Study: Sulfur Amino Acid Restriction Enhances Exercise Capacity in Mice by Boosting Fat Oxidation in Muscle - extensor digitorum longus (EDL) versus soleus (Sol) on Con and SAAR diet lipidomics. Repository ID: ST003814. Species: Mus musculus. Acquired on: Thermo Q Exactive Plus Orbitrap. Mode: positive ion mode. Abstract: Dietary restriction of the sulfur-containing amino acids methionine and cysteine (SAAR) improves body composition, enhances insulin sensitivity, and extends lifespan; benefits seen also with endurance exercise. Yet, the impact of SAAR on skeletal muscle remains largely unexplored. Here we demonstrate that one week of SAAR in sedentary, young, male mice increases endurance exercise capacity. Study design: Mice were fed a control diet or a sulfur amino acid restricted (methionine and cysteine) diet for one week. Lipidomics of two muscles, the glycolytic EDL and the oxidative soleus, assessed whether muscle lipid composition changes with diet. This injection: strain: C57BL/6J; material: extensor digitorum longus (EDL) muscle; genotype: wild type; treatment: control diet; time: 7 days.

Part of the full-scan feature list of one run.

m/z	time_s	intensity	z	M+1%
927.779	1164	2.2e5	-	-
949.724	1164	1.9e5	-	-
980.827	1164	1.9e5	-	-
550.358	1164	1.7e5	-	-
752.537	1164	1.5e5	-	-
836.770	1165	4.6e5	1	55
866.782	1165	3.5e5	-	-
571.471	1165	2.3e5	-	-
436.232	1165	1.8e5	-	-
532.347	1165	1.7e5	-	-
686.607	1167	1.1e6	1	52
949.823	1167	2.9e5	-	-
495.440	1167	2.4e5	-	-
515.423	1167	2.3e5	-	-
521.456	1168	1.0e6	1	31
974.838	1168	8.1e5	1	59
624.639	1168	3.6e5	-	-
933.771	1168	3.1e5	-	-
995.787	1168	1.9e5	-	-
577.518	1168	1.8e5	-	-
825.692	1169	1.2e6	1	61
968.769	1169	1.2e6	1	67
862.785	1169	8.6e5	1	67
821.481	1169	5.2e5	1	59
819.984	1169	5.1e5	1	74
934.803	1169	3.2e5	1	59
830.770	1169	2.8e5	-	-
507.549	1169	2.4e5	-	-
502.373	1169	2.4e5	-	-
771.753	1169	2.2e5	-	-
697.644	1169	2.0e5	-	-
468.388	1169	2.0e5	-	-
892.796	1171	7.8e5	1	74
523.471	1171	5.7e5	1	48
961.794	1171	4.9e5	1	96
862.767	1171	4.0e5	-	-
895.908	1171	3.9e5	-	-
948.822	1171	3.9e5	-	-
804.715	1171	3.7e5	-	-
968.824	1171	2.9e5	-	-
597.487	1171	2.4e5	-	-
578.586	1171	2.3e5	-	-
871.566	1171	1.8e5	-	-
533.414	1171	1.6e5	-	-
782.722	1172	1.1e6	1	68
788.752	1172	5.0e5	-	-
821.493	1172	4.8e5	1	63
994.786	1172	2.6e5	-	-
908.770	1174	1.0e6	1	63
848.549	1174	5.3e5	-	-
751.071	1174	2.4e5	-	-
739.747	1174	1.7e5	-	-
888.782	1175	4.8e5	-	-
521.565	1175	2.7e5	-	-
790.703	1175	2.4e5	-	-
551.494	1175	1.7e5	-	-
437.272	1175	1.7e5	-	-
845.969	1176	1.1e6	1	58
918.811	1176	1.1e6	1	89
829.729	1176	6.6e5	1	64
960.819	1176	5.6e5	1	57
990.846	1176	5.1e5	1	98
847.528	1176	4.3e5	-	-
946.838	1176	4.2e5	1	58
577.509	1176	3.0e5	-	-
925.725	1176	2.9e5	-	-
957.828	1176	2.6e5	-	-
970.783	1178	1.2e6	1	85
735.641	1178	3.9e5	-	-
538.592	1178	3.3e5	-	-
867.680	1178	3.3e5	-	-
653.674	1178	2.3e5	-	-
732.661	1178	1.9e5	-	-
642.306	1178	1.9e5	-	-
934.785	1179	5.6e5	-	-
776.822	1179	3.4e5	-	-
874.587	1181	4.3e5	-	-
703.653	1181	2.8e5	-	-
478.300	1181	2.2e5	-	-
944.826	1182	1.4e6	1	59
855.742	1182	1.3e6	1	44
986.838	1182	5.3e5	1	68
996.858	1182	2.6e5	-	-
597.450	1182	2.3e5	-	-
432.295	1182	1.9e5	-	-
531.417	1182	1.6e5	-	-
873.598	1183	1.3e6	1	47
893.696	1183	3.8e5	-	-
672.591	1183	3.4e5	-	-
779.592	1183	3.2e5	-	-
952.813	1183	2.9e5	-	-
872.475	1183	2.1e5	-	-
552.607	1183	2.1e5	-	-
634.451	1183	1.7e5	-	-
871.946	1185	1.1e6	-	-
464.321	1185	2.2e5	-	-
790.834	1185	2.2e5	-	-
518.368	1185	1.7e5	-	-
743.722	1185	1.5e5	-	-
852.803	1186	1.1e6	1	62
